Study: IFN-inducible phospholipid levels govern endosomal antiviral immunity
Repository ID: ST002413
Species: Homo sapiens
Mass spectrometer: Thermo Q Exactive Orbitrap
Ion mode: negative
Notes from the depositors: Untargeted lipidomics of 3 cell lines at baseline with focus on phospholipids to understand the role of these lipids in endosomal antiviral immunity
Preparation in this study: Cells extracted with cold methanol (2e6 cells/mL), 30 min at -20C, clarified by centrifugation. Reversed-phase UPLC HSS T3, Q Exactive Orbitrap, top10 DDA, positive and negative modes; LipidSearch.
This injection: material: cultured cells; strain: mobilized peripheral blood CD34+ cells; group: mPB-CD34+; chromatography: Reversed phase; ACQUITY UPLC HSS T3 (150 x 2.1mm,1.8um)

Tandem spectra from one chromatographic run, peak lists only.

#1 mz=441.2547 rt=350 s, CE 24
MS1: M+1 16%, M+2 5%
  64.0380 = 12
  122.1239 = 15
  152.8446 = 14
  426.0280 = 14
  441.2531 = 100

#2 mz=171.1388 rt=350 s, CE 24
  57.9233 = 6
  60.0189 = 7
  71.0488 = 12
  83.0236 = 8
  89.0234 = 14
  109.0651 = 8
  127.1120 = 36
  153.0910 = 12
  154.9463 = 9
  171.1385 = 100

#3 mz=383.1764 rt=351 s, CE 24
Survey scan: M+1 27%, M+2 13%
  59.0125 = 100
  117.1139 = 11
  297.1553 = 21
  323.1550 = 36

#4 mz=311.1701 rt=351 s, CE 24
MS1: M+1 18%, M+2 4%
  66.8871 = 1
  89.0941 = 1
  97.0750 = 1
  182.9940 = 1
  183.0121 = 2
  217.0488 = 1
  276.9641 = 1
  311.1697 = 100

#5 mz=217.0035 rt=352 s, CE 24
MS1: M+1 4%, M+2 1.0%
  59.0125 = 100
  76.0154 = 4
  116.9275 = 7
  171.8849 = 11
  174.9921 = 59
  199.8510 = 10
  200.8505 = 5
  215.0098 = 9
  217.0026 = 41

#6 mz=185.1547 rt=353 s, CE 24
  50.9346 = 9
  92.0753 = 11
  115.9196 = 16
  141.0919 = 12
  150.1552 = 10
  183.1023 = 13
  185.1544 = 100

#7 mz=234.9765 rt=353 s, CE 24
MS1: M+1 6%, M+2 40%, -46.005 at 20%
  59.0125 = 100
  191.9838 = 7

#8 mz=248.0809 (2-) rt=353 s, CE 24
  56.2895 = 14
  59.0124 = 20
  62.8532 = 13
  97.9617 = 16
  107.8159 = 18
  138.5574 = 20
  142.3433 = 19
  188.0846 = 19
  201.4056 = 16
  224.8924 = 14
  248.0814 = 100
  259.8794 = 20

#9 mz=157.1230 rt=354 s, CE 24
  57.9743 = 5
  59.0124 = 13
  89.0231 = 5
  98.9379 = 7
  99.9246 = 7
  100.9324 = 35
  113.0963 = 6
  113.9250 = 25
  115.9197 = 100
  116.9277 = 5
  157.1227 = 96

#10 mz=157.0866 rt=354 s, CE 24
  57.0333 = 5
  57.9743 = 6
  59.0124 = 17
  92.0728 = 5
  98.9379 = 9
  99.9246 = 6
  100.9324 = 32
  113.0960 = 10
  113.9253 = 29
  114.9330 = 7
  115.9197 = 100
  116.9274 = 5
  130.0410 = 5
  139.0755 = 7
  157.0864 = 38

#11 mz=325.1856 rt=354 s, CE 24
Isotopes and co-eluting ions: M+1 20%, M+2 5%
  116.0896 = 1
  183.0121 = 1
  200.1743 = 1
  218.1367 = 1
  249.7691 = 1
  323.1540 = 1
  325.1852 = 100

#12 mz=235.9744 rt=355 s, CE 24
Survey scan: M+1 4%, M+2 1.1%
  59.0125 = 100
  191.9833 = 6

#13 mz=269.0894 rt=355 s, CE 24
  54.0628 = 16
  59.0126 = 100
  87.9731 = 23
  108.0288 = 24
  136.9047 = 20
  140.0949 = 23
  237.8720 = 34
  267.2340 = 43

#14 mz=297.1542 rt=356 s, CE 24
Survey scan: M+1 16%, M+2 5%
  55.0047 = 2
  58.0885 = 2
  297.1540 = 100

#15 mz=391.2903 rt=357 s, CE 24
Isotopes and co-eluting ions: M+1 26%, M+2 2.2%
  59.0125 = 100
  330.1684 = 4

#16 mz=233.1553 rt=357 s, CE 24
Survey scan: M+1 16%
  59.0124 = 13
  92.8700 = 3
  142.1467 = 4
  185.8245 = 3
  188.8783 = 5
  233.1548 = 100

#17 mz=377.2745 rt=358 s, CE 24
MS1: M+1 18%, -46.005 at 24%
  87.0366 = 84
  148.8889 = 100
  200.1781 = 98
  220.0089 = 95

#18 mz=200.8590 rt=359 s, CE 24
  59.0125 = 41
  99.9246 = 11
  104.0978 = 6
  116.9274 = 52
  159.8931 = 12
  199.1337 = 18
  199.1703 = 100
  200.8592 = 39

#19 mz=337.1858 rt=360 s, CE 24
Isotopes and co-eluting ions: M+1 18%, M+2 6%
  50.2542 = 14
  50.5540 = 12
  60.1097 = 14
  73.6960 = 16
  90.5742 = 18
  92.0739 = 18
  110.1942 = 19
  120.4659 = 18
  210.0993 = 17
  337.1847 = 100

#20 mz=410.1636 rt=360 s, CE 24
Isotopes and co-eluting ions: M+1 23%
  53.0360 = 10
  69.9824 = 11
  91.9757 = 13
  145.9386 = 13
  183.8610 = 14
  325.1845 = 100
  326.1883 = 24
  339.0149 = 16
  406.2070 = 17

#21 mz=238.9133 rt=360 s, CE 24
  59.0126 = 100
  60.0158 = 6
  61.9869 = 27
  112.9889 = 6
  116.9273 = 24
  142.9248 = 7
  194.9059 = 30
  223.0291 = 9
  238.9145 = 8

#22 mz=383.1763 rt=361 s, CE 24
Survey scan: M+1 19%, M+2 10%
  50.9281 = 10
  59.0125 = 100
  61.9869 = 14
  92.0744 = 13
  103.0813 = 12
  166.0315 = 15
  292.2907 = 13
  323.1555 = 32
  325.1824 = 14

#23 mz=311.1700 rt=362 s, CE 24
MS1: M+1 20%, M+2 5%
  92.0764 = 1
  183.0119 = 1
  245.0484 = 1
  311.1697 = 100

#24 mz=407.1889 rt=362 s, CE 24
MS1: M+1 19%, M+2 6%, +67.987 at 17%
  73.9148 = 10
  320.9112 = 11
  325.1855 = 100
  326.1893 = 22

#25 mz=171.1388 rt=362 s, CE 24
  61.9873 = 9
  71.0489 = 8
  83.0241 = 13
  89.0233 = 23
  125.8914 = 10
  127.0754 = 11
  127.1118 = 42
  153.0918 = 11
  168.9883 = 10
  171.1385 = 100

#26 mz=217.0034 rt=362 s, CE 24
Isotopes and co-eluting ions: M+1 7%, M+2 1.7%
  54.9961 = 5
  59.0126 = 100
  85.9259 = 5
  104.0101 = 6
  118.8973 = 5
  171.8850 = 15
  174.9923 = 55
  193.1782 = 6
  199.8508 = 14
  215.0093 = 12
  217.0033 = 49

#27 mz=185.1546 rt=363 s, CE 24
  59.0123 = 11
  100.1400 = 8
  116.9271 = 14
  130.0756 = 10
  156.8940 = 12
  177.9498 = 10
  183.1385 = 12
  185.1542 = 100

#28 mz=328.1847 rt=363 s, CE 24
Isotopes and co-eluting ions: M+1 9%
  326.1887 = 100
  328.1857 = 11

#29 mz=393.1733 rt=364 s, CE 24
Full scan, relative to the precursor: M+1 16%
  59.0125 = 100
  121.1620 = 4
  167.8565 = 5
  249.1737 = 5
  311.1689 = 7
  325.1851 = 40
  326.1890 = 9

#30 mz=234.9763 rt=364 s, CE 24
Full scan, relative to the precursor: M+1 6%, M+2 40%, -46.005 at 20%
  59.0125 = 100
  191.9840 = 7
  233.1551 = 5

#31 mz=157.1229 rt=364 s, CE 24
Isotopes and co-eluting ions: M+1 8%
  57.9744 = 7
  59.0124 = 9
  98.9380 = 7
  99.9245 = 5
  100.9325 = 28
  111.0806 = 4
  113.0963 = 8
  113.9249 = 24
  115.9197 = 91
  116.9273 = 5
  157.1226 = 100

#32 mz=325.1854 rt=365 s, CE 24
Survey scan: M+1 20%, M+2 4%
  183.0112 = 2
  325.1851 = 100

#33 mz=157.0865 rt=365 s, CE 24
  59.0124 = 13
  99.9245 = 6
  100.9324 = 33
  113.9250 = 29
  115.9197 = 100
  116.9276 = 6
  139.0755 = 5
  157.0866 = 28

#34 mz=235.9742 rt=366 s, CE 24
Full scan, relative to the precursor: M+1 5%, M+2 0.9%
  59.0125 = 100
  191.9839 = 6

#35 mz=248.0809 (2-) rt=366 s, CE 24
  51.8454 = 14
  53.5831 = 18
  57.1100 = 15
  59.0127 = 17
  75.6590 = 16
  89.8258 = 17
  103.9111 = 22
  129.2972 = 20
  141.0171 = 17
  177.0031 = 16
  178.6584 = 19
  200.4622 = 18
  248.0814 = 100
  331.4844 = 20

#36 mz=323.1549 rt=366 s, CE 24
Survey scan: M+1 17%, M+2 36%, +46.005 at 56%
  191.0548 = 23
  196.8075 = 21
  292.9125 = 19
  319.9711 = 21
  323.1504 = 100

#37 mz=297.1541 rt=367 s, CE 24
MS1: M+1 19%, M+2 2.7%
  171.8510 = 3
  297.1539 = 100

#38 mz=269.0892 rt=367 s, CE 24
  54.9193 = 16
  59.0126 = 100
  222.9913 = 16
  236.8702 = 23
  237.8692 = 19
  267.2341 = 47

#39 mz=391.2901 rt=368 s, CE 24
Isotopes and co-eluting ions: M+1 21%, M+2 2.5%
  59.0125 = 100

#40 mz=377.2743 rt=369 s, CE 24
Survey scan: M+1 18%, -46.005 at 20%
  93.9356 = 75
  113.9246 = 74
  134.1329 = 79
  159.1476 = 80
  185.0033 = 68
  239.2628 = 82
  322.9870 = 100
